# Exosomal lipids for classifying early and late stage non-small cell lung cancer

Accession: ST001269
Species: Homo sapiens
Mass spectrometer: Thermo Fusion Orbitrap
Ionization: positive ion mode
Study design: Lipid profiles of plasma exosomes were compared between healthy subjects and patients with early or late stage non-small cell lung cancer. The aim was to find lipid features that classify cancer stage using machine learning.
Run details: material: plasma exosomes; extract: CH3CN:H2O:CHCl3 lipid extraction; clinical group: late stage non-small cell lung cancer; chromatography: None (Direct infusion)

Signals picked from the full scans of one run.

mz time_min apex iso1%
527.403 0.99 3.7e5 -
834.601 0.99 3.6e5 -
836.616 0.99 3.6e5 -
371.316 0.99 3.6e5 -
683.283 0.99 3.6e5 -
363.196 0.99 3.5e5 -
958.880 0.99 3.5e5 -
647.459 0.99 3.4e5 -
710.656 0.99 3.4e5 -
391.213 0.99 3.3e5 -
813.684 0.99 3.3e5 -
634.541 0.99 3.3e5 -
810.557 0.99 3.2e5 -
844.739 0.99 3.2e5 -
284.295 0.99 3.1e5 -
569.385 0.99 3.1e5 -
371.163 0.99 3.1e5 -
402.228 0.99 3.0e5 -
312.290 0.99 3.0e5 -
635.456 0.99 3.0e5 -
357.147 0.99 3.0e5 -
352.321 0.99 2.9e5 -
427.378 0.99 2.9e5 -
960.895 0.99 2.9e5 -
557.413 0.99 2.9e5 -
664.603 0.99 2.8e5 -
824.770 0.99 2.7e5 -
832.583 0.99 2.7e5 -
579.427 0.99 2.7e5 -
747.534 0.99 2.2e5 -
680.480 1.08 1.4e7 45
901.725 1.08 3.6e6 62
903.741 1.08 3.4e6 63
782.570 1.08 3.3e6 -
531.408 1.08 2.8e6 34
938.792 1.08 1.8e6 61
850.786 1.08 1.7e6 50
529.399 1.08 1.6e6 32
301.211 1.08 1.6e6 16
898.797 1.08 1.3e6 61
919.715 1.08 1.3e6 -
668.634 1.08 1.2e6 51
808.585 1.08 1.0e6 66
921.730 1.08 8.2e5 -
916.807 1.08 7.5e5 58
928.833 1.08 7.5e5 65
678.479 1.08 7.4e5 40
344.226 1.08 6.5e5 -
853.726 1.08 6.1e5 58
447.347 1.08 5.3e5 -
932.864 1.08 5.2e5 47
553.390 1.08 5.0e5 -
686.628 1.08 4.9e5 -
637.468 1.08 4.7e5 85
820.739 1.08 4.4e5 57
652.418 1.08 4.4e5 -
284.258 1.08 4.4e5 -
801.552 1.08 3.5e5 63
524.371 1.08 3.3e5 -
912.765 1.08 3.3e5 -
928.760 1.08 3.1e5 -
804.551 1.08 3.1e5 -
528.499 1.08 3.0e5 -
890.817 1.08 2.9e5 -
323.226 1.08 2.9e5 -
912.776 1.08 2.8e5 -
818.723 1.08 2.6e5 -
794.606 1.08 2.6e5 -
834.754 1.08 2.6e5 -
812.608 1.08 2.5e5 -
522.355 1.08 2.4e5 -
879.811 1.08 2.3e5 -
675.678 1.16 2.9e6 46
875.710 1.16 7.2e5 53
427.251 1.16 4.5e5 -
366.373 1.16 4.2e5 -
894.767 1.16 4.0e5 -
310.310 1.16 3.8e5 -
623.453 1.16 2.3e5 -
414.321 1.16 2.2e5 -
854.584 1.16 2.1e5 -
896.770 1.25 2.7e7 -
338.342 1.25 1.9e7 24
228.196 1.25 9.6e5 -
900.813 1.25 9.5e5 -
812.616 1.25 7.4e5 -
634.453 1.25 7.3e5 -
345.231 1.25 5.2e5 -
738.647 1.25 4.4e5 -
781.554 1.25 3.9e5 -
822.754 1.25 3.8e5 -
209.154 1.25 3.8e5 -
372.101 1.25 3.0e5 -
601.440 1.25 2.9e5 -
1203.866 1.25 2.5e5 -
591.430 1.25 2.1e5 -
783.573 1.34 1.7e6 -
416.215 1.34 1.2e6 -
203.081 1.34 7.9e5 -
349.181 1.34 5.2e5 -
